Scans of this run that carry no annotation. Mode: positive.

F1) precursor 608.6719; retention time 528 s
239.0722|2 296.3208|15 297.3224|6 300.3090|4 311.1338|2 324.3495|2 338.3622|2 352.3870|14 353.3923|3 437.1857|4 438.1889|3 590.6609|6 591.6594|4 605.4168|4 606.3661|2 606.6619|5 608.6702|100

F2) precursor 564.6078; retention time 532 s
90.9421|3 158.9376|4 267.2554|3 281.2757|2 284.2806|8 310.3402|3 311.2816|4 312.3110|5 562.3807|2 564.6087|100

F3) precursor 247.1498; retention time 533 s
107.0288|6 124.0572|100 125.0608|6 148.0603|28 165.0874|11 189.0918|5

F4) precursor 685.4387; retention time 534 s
195.0813|4 355.0580|3 359.0184|6 683.3045|3 683.5881|3 683.6298|4 685.4371|100

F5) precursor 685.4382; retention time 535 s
359.0191|5 429.0840|3 437.1918|3 683.6359|3 685.4383|100

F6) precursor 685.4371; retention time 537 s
158.9374|4 683.5728|4 683.6287|6 685.4351|100

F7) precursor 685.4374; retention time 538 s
140.0109|3 193.0632|3 279.1085|3 682.6113|3 683.4293|4 683.6255|5 685.4362|100

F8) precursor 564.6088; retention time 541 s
158.9382|2 197.0603|2 267.2492|3 282.2628|2 284.2799|4 296.3208|2 311.2863|3 312.3174|5 561.3729|3 564.6109|100

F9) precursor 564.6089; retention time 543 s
123.0119|3 158.9366|2 226.9303|2 256.2432|1 267.2587|2 283.2518|3 284.2797|5 311.2814|3 312.3122|5 321.1847|1 340.3423|2 352.3858|2 437.1873|2 561.3912|1 562.3931|2 562.5525|2 564.6091|100

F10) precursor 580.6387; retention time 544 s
268.2849|8 269.2884|1 282.3026|1 296.3179|23 297.3231|3 300.3121|2 301.3159|1 324.3526|20 325.3546|7 326.2993|1 328.3494|3 352.3851|11 353.3867|1 562.6285|10 563.6276|4 564.6411|1 578.6595|4 580.6375|100

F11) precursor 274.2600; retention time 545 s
88.0405|12 102.0566|6 106.0534|5 150.0519|4 212.2161|6 230.1257|4 230.2274|7 254.2332|9 256.2478|15 274.2580|100

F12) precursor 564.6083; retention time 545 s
158.9405|3 267.2498|2 283.2533|3 284.2813|9 310.3391|2 311.2784|2 312.3129|5 437.1796|2 561.4001|4 561.4492|2 562.3973|2 564.6086|100

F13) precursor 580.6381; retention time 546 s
268.2837|9 269.2866|2 272.2779|1 296.3181|18 297.3219|5 300.3112|2 310.3300|1 311.2852|1 324.3505|19 325.3541|3 326.3569|2 328.3455|1 352.3826|7 356.3782|1 562.6290|7 563.6251|2 578.6563|3 580.6383|100

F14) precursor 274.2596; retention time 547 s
70.0251|4 88.0404|5 102.0587|7 106.0541|10 107.9339|3 212.2161|4 230.2309|5 231.2383|4 254.2309|16 256.2489|20 257.2502|5 274.2591|100

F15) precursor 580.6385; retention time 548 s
123.0138|1 268.2846|9 269.2897|1 272.2852|1 296.3187|24 297.3196|6 300.3144|2 310.3349|2 324.3519|21 325.3539|4 328.3461|2 352.3858|7 353.3917|1 562.6282|10 563.6320|4 578.6185|2 578.6580|4 580.6374|100

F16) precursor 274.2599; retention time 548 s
70.0254|4 102.0580|4 106.0532|10 131.0317|3 191.0964|3 212.2166|5 230.1203|3 230.2287|7 254.2310|11 256.2498|15 272.2426|6 274.2595|100

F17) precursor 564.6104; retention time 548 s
137.0287|2 184.8692|3 256.2479|3 267.2534|3 282.2620|3 283.2538|2 284.2806|6 311.2850|4 340.3446|2 561.3558|3 561.4029|4 562.3987|2 562.6143|2 564.6105|100

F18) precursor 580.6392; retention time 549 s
158.9395|1 216.9021|1 268.2850|5 296.3191|17 297.3222|5 300.3155|2 310.3369|2 311.2838|1 324.3526|18 325.3551|4 328.3448|4 352.3863|8 353.3879|3 356.3786|1 562.6283|9 563.6343|3 578.6552|4 580.6387|100

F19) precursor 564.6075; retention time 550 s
90.9439|4 158.9378|4 226.9328|6 284.2805|11 284.8052|4 561.4006|3 562.3589|3 562.3990|3 564.6100|100

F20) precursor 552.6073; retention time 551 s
282.3007|2 296.3185|65 297.3216|16 300.3124|8 534.5961|9 535.5966|4 550.6280|7 552.6058|100

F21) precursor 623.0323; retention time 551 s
289.9303|5 331.9436|8 351.9512|6 353.9457|5 373.9581|3 393.9638|16 413.9701|11 415.9679|11 455.9838|15 457.9771|7 475.9903|18 477.9852|30 540.0037|81 541.0061|9 558.0149|28 623.0314|100

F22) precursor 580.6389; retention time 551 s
71.0469|2 80.9110|1 184.8671|1 268.2847|6 269.2917|1 272.2774|2 296.3183|17 297.3220|7 300.3122|2 324.3516|21 325.3536|6 328.3454|1 352.3836|7 353.3895|2 562.6270|9 563.6350|4 578.6584|4 580.6376|100

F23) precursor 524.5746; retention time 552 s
184.8693|2 268.2857|32 269.2862|4 270.2975|2 272.2766|4 282.3042|4 283.2505|3 296.3176|38 297.3190|8 298.3212|2 300.3130|4 506.5615|9 507.5675|4 522.5942|53 524.5739|100

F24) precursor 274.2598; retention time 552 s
70.0272|4 88.0412|11 102.0583|4 106.0528|7 212.2164|7 230.2360|4 254.2337|5 256.2485|12 257.2529|5 259.1069|3 272.2412|5 274.2596|100

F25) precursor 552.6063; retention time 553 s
282.3009|3 296.3181|58 297.3215|12 300.3113|6 534.5957|8 535.5997|3 550.6281|7 552.6063|100

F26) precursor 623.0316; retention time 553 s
269.9233|5 289.9293|4 291.9262|5 331.9436|11 351.9505|7 393.9626|19 395.9566|5 413.9696|15 415.9632|13 455.9825|20 457.9807|5 475.9891|25 477.9849|32 478.9877|4 540.0041|88 541.0093|10 558.0130|28 623.0313|100

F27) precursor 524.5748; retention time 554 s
80.9096|2 90.9420|2 158.9375|4 184.8644|4 252.8607|3 268.2846|36 269.2878|9 272.2828|2 282.2993|2 296.3190|38 297.3215|9 300.3170|2 495.8354|2 506.5644|11 507.5688|3 522.5178|2 522.5965|47 524.5738|100

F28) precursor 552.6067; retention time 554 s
282.3058|2 296.3187|63 297.3209|14 300.3149|4 534.5927|9 535.6008|5 550.6264|9 552.6062|100

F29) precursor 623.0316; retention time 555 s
269.9226|4 289.9313|7 331.9454|10 333.9389|4 351.9524|7 353.9434|5 393.9629|20 413.9697|15 415.9660|10 455.9844|15 457.9774|6 475.9890|18 477.9844|34 540.0036|89 541.0081|10 558.0150|29 559.0183|4 623.0309|100

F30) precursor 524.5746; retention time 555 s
158.9386|3 184.8672|16 252.8616|4 254.8581|3 268.2848|38 269.2915|4 272.2794|3 282.3002|3 296.3188|31 297.3219|11 300.3084|3 320.8506|3 506.5627|10 507.5659|5 522.5972|45 524.5748|100

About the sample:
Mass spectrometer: impact HD
Run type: blank
Title: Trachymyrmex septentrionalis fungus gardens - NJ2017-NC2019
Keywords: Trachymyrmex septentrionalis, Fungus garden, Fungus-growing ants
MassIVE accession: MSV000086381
